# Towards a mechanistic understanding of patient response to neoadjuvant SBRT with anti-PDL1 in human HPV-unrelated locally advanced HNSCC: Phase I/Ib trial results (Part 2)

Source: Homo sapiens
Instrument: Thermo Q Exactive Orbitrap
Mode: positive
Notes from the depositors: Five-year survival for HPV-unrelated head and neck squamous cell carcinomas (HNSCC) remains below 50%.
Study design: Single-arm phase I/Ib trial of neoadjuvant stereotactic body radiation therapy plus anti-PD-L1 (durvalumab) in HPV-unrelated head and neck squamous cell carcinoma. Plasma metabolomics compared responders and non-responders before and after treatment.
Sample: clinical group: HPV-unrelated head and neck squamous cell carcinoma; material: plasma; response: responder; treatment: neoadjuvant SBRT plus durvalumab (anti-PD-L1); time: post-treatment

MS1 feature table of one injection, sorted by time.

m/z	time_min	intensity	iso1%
234.170	1.68	2.0e4	-
209.153	1.68	1.7e4	-
140.082	1.68	2.0e4	-
125.071	1.69	8.9e4	-
113.060	1.69	5.1e4	-
349.017	1.69	3.8e4	-
127.039	1.69	3.1e4	-
149.940	1.69	2.9e4	-
142.984	1.69	2.7e4	-
204.967	1.69	2.5e4	-
350.015	1.69	2.2e4	-
213.185	1.69	2.2e4	-
195.138	1.69	2.0e4	-
99.014	1.69	4.3e4	-
828.784	1.69	2.9e4	-
247.166	1.70	1.3e5	-
103.050	1.70	1.2e5	-
129.102	1.70	8.7e4	-
222.112	1.70	3.2e4	-
102.535	1.70	2.7e4	-
122.096	1.71	3.7e5	-
186.981	1.71	3.5e5	-
169.977	1.71	2.1e5	-
111.984	1.71	1.9e5	-
151.097	1.71	1.4e5	-
227.982	1.71	1.0e5	-
208.133	1.71	8.0e4	-
188.978	1.71	5.4e4	-
125.972	1.71	5.4e4	-
127.967	1.71	5.2e4	-
101.509	1.71	4.5e4	-
197.992	1.71	3.7e4	-
313.426	1.71	3.2e4	-
331.007	1.71	2.8e4	-
85.028	1.71	2.5e4	-
616.782	1.71	2.4e4	-
182.081	1.71	1.9e5	-
375.139	1.71	1.6e5	-
220.118	1.71	8.8e4	-
208.039	1.71	3.0e4	-
128.951	1.72	4.0e5	-
115.964	1.72	3.6e5	-
195.123	1.72	3.2e5	-
201.008	1.72	2.8e5	-
346.009	1.72	2.0e5	-
91.006	1.72	2.0e5	-
243.099	1.72	1.8e5	-
192.138	1.72	1.5e5	-
420.201	1.72	1.4e5	-
117.959	1.72	1.4e5	-
152.995	1.72	1.3e5	-
165.112	1.72	8.3e4	-
675.831	1.72	8.2e4	-
182.962	1.72	5.8e4	-
354.011	1.72	3.6e4	-
125.964	1.72	3.1e4	-
189.980	1.72	2.4e5	-
180.159	1.72	2.2e5	-
98.014	1.72	1.2e5	-
147.977	1.72	1.1e5	-
191.978	1.72	1.0e5	-
155.118	1.72	8.2e4	-
165.983	1.72	7.5e4	-
96.961	1.72	3.5e4	-
150.128	1.73	2.3e5	-
126.091	1.73	1.5e5	-
155.994	1.73	8.4e4	-
108.023	1.73	5.3e4	-
99.014	1.73	5.1e4	-
155.990	1.73	4.4e4	-
173.129	1.73	3.1e4	-
130.065	1.73	2.9e5	-
261.144	1.73	2.6e5	-
206.095	1.73	2.4e5	-
143.073	1.73	1.9e5	-
117.057	1.73	1.4e5	-
308.020	1.73	1.2e5	-
262.038	1.73	1.1e5	-
155.107	1.73	7.9e4	-
112.967	1.73	7.6e4	-
98.961	1.73	6.5e4	-
91.054	1.73	5.3e4	-
79.498	1.73	4.7e4	-
163.075	1.73	3.9e4	-
94.065	1.73	3.3e4	-
142.987	1.73	3.0e4	-
300.201	1.74	3.7e5	-
286.035	1.74	3.2e5	-
505.906	1.74	3.1e5	-
246.006	1.74	2.7e5	-
123.080	1.74	2.6e5	-
179.118	1.74	2.2e5	-
283.175	1.74	2.0e5	-
107.070	1.74	1.9e5	-
191.029	1.74	1.8e5	-
283.014	1.74	1.7e5	-
231.120	1.74	1.6e5	-
287.033	1.74	1.5e5	-
324.216	1.74	1.5e5	-
254.196	1.74	1.4e5	-
287.008	1.74	1.4e5	-
178.991	1.74	1.4e5	-
218.978	1.74	1.4e5	-
136.112	1.74	1.1e5	-
259.013	1.74	1.0e5	-
195.113	1.74	1.0e5	-
151.112	1.74	9.4e4	-
91.505	1.74	8.5e4	-
150.996	1.74	8.2e4	-
153.091	1.74	8.1e4	-
165.031	1.74	8.0e4	-
166.991	1.74	7.3e4	-
110.060	1.74	7.3e4	-
297.991	1.74	6.9e4	-
391.284	1.74	6.9e4	-
127.075	1.74	6.7e4	-
95.085	1.74	6.4e4	-
180.990	1.74	6.3e4	-
81.070	1.74	6.0e4	-
301.140	1.74	5.8e4	-
219.976	1.74	5.2e4	-
589.792	1.74	5.2e4	-
349.007	1.74	4.4e4	-
227.175	1.75	3.6e5	-
533.937	1.75	2.8e5	-
195.993	1.75	2.7e5	-
169.086	1.75	2.6e5	-
227.125	1.75	2.1e5	-
215.983	1.75	2.0e5	-
151.075	1.75	1.7e5	-
242.034	1.75	1.7e5	-
169.122	1.75	1.6e5	-
183.010	1.75	1.6e5	-
213.983	1.75	1.6e5	-
89.060	1.75	1.4e5	-
217.107	1.75	1.4e5	-
226.012	1.75	1.4e5	-
197.128	1.75	1.3e5	-
115.075	1.75	1.3e5	-
217.979	1.75	1.3e5	-
138.995	1.75	1.3e5	-
187.133	1.75	1.3e5	-
139.018	1.75	1.3e5	-
227.010	1.75	1.2e5	-
69.045	1.75	1.0e5	-
167.107	1.75	1.0e5	-
183.020	1.75	9.8e4	-
143.107	1.75	9.2e4	-
236.998	1.75	7.5e4	-
224.011	1.75	7.4e4	-
200.012	1.75	6.9e4	-
134.060	1.75	6.6e4	-
99.080	1.75	6.5e4	-
160.984	1.75	6.4e4	-
199.096	1.75	6.4e4	-
124.956	1.75	6.2e4	-
228.007	1.75	6.1e4	-
158.118	1.75	5.9e4	-
125.096	1.75	5.7e4	-
114.016	1.75	5.7e4	-
190.050	1.75	5.5e4	-
157.994	1.75	5.4e4	-
156.102	1.75	5.3e4	-
95.060	1.75	4.8e4	-
149.988	1.75	3.9e4	-
164.067	1.75	3.9e4	-
110.522	1.75	8.3e4	-
165.091	1.75	4.4e4	-
130.159	1.76	2.3e5	-
721.471	1.76	1.9e5	-
109.022	1.76	9.6e4	-
173.081	1.76	5.6e4	-
86.087	1.76	5.0e4	-
737.731	1.76	3.5e5	-
737.618	1.76	3.4e5	-
223.154	1.76	3.3e5	-
737.841	1.76	2.3e5	-
267.180	1.77	3.6e5	-
663.958	1.77	2.6e5	-
130.050	1.77	1.7e5	-
715.720	1.77	1.1e5	-
780.963	1.77	3.6e5	-
757.205	1.77	2.0e5	-
85.078	1.77	1.5e5	-
759.883	1.78	3.1e5	-
878.369	1.78	2.3e5	-
781.079	1.78	4.1e5	-
878.488	1.78	4.0e5	-
169.086	1.78	4.0e5	-
826.671	1.78	4.0e5	-
463.125	1.78	3.6e5	-
300.053	1.78	3.4e5	-
304.048	1.78	3.0e5	-
300.029	1.78	2.5e5	-
299.045	1.78	2.3e5	-
467.120	1.78	2.0e5	-
141.091	1.78	1.9e5	-
243.063	1.78	1.9e5	-
180.065	1.79	3.8e5	-
211.115	1.79	2.6e5	-
